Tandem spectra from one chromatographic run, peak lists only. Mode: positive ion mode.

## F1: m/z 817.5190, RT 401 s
strong (>30%): 817.5186
weak (<5%): 123.0417 137.0551 181.0824 195.0998 197.0753 209.0783 279.1582 311.1418 645.4064 761.4547 762.4507 814.5231 815.5271

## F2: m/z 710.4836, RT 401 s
strong (>30%): 123.0407 237.1104 256.1292 260.0903 284.1264 302.1364 330.1332 358.2003 374.1235 376.1402 386.1940 460.2709
medium (5-30%): 209.0786 286.1392

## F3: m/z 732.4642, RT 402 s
strong (>30%): 730.4498 732.4647
medium (5-30%): 676.3995
weak (<5%): 123.0395 137.0559 197.0780 209.0753 237.1078 279.1593 385.1859 602.3209 674.3860 677.4107

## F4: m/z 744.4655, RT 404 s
strong (>30%): 744.4656
medium (5-30%): 688.4042
weak (<5%): 123.0395 181.0824 209.0783 255.1175 614.3318 632.3389 689.4059 690.4173 691.4212

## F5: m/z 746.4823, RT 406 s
strong (>30%): 744.4675 746.4816
medium (5-30%): 688.4017 690.4188
weak (<5%): 123.0401 377.3215 663.4146

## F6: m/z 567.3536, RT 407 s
strong (>30%): 123.0406 187.0747 215.0699 233.0814 261.0780 261.1484 289.1427 317.1400
medium (5-30%): 205.0838 209.0783 219.0651 235.0950 243.0678 275.1287

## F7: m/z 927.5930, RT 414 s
strong (>30%): 927.5933
medium (5-30%): 219.1222 407.2404 616.3822 617.3866
weak (<5%): 151.0723 266.1476 279.1553 280.1586 347.2040 360.2158 408.2457 663.4093 664.4135

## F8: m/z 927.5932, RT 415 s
strong (>30%): 927.5941
medium (5-30%): 407.2404 616.3828 617.3854
weak (<5%): 123.0403 151.0712 219.1221 266.1495 279.1546 347.2059 360.2170 408.2447 663.4091 925.6144

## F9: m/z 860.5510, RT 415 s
strong (>30%): 860.5511
medium (5-30%): 858.5369
weak (<5%): 123.0411 804.4897 805.4937

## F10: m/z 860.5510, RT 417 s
strong (>30%): 860.5511
medium (5-30%): 858.5361
weak (<5%): 804.4882 805.4929

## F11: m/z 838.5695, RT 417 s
strong (>30%): 356.1496 384.1443 402.1546 420.1652 448.1613 458.2171
medium (5-30%): 338.1394 374.1592 403.1566 430.1496 440.2079 459.2203 504.2224 514.2821

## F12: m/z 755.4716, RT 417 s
strong (>30%): 755.4716
weak (<5%): 123.0406 137.0567 181.0829 184.0720 195.0971 209.0782 255.0627 255.1186 267.1187 357.1336 699.4098 700.4067 753.4594

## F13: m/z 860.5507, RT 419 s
strong (>30%): 858.5354 860.5506
weak (<5%): 802.4738 804.4865

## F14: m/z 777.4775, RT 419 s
strong (>30%): 777.4783
medium (5-30%): 721.4177 723.4268
weak (<5%): 123.0418 195.0993 197.0759 209.0775 255.1172 313.1619 321.0958 397.1850 647.3384 722.4150 724.4340

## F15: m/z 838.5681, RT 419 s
strong (>30%): 338.1384 356.1483 384.1447 402.1558 440.2061 448.1594 458.2178 486.2865 514.2811
medium (5-30%): 374.1598 412.2100 420.1629 459.2217 588.3544

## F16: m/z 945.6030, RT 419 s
strong (>30%): 945.6050
weak (<5%): 123.0419 137.0553 197.0799 209.0766 237.1087 253.1038 407.2464 488.2945 889.5433 941.6133 942.6066 943.5792 943.6629

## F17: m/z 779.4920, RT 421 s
strong (>30%): 777.4767 779.4922
weak (<5%): 721.4146 723.4290

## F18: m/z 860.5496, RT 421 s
strong (>30%): 860.5499
medium (5-30%): 858.5342
weak (<5%): 123.0396 209.0777 237.1117 251.1240 255.1157 397.1888 415.1925 730.4160 804.4896 805.4920

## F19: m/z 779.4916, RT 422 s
strong (>30%): 777.4774 779.4916
weak (<5%): 721.4151 723.4296

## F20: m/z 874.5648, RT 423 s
strong (>30%): 872.5496 874.5644

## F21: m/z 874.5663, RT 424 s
strong (>30%): 872.5520 874.5663

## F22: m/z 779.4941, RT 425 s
strong (>30%): 779.4943
medium (5-30%): 323.1474 777.4799
weak (<5%): 123.0413 137.0560 209.0779 321.1312 321.1691 322.1641 324.1486 325.1628 649.3607 723.4283 724.4402

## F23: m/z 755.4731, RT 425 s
strong (>30%): 755.4730
weak (<5%): 123.0401 209.0786 257.0772 295.1154 295.1515 296.1174 297.1322 331.1534 405.2255 441.3774 699.4084 700.4146 753.4592

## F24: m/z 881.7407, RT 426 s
strong (>30%): 423.3622 441.3733 442.3776
medium (5-30%): 163.1488 179.1063 205.1937 221.1538 277.2169 291.2320 345.2780 395.3698 424.3639 425.2150 878.5426

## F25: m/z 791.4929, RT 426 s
strong (>30%): 791.4929
weak (<5%): 661.3563 679.3660 735.4291 736.4324

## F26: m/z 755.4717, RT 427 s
strong (>30%): 755.4715
weak (<5%): 123.0398 137.0562 181.0836 184.0722 195.0960 197.0771 209.0778 267.1217 295.1132 295.1523 699.4078 700.4120 753.4605

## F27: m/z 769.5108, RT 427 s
strong (>30%): 287.0917 315.0865 333.0966 351.1071 379.1032 389.1593 445.2221
medium (5-30%): 269.0797 305.1021 334.1004 343.1544 361.0924 371.1492 435.1653

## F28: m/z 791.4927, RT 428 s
strong (>30%): 791.4922
weak (<5%): 661.3560 679.3643 735.4286 736.4332 737.4366

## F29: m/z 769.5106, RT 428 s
strong (>30%): 269.0810 287.0907 315.0861 333.0972 343.1527 351.1065 371.1494 379.1035 389.1600 417.2272 445.2224 519.2957 767.4711
medium (5-30%): 305.1028

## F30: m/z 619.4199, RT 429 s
strong (>30%): 619.4183
medium (5-30%): 617.4045
weak (<5%): 123.0401 181.0816 195.0983 197.0792 209.0782 237.1096 255.1195 307.1466 313.1613 329.1553 477.9898 563.3528

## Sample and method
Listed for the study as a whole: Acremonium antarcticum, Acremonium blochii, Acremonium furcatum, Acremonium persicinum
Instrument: impact HD
Preparation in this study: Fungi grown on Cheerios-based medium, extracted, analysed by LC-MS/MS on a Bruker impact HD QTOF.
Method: LC-MS/MS, Bruker impact HD
Medium: Cheerios-based medium
Project: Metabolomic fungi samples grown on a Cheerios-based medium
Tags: Metabolomic, fungi, Microbes, Cheerios
Repository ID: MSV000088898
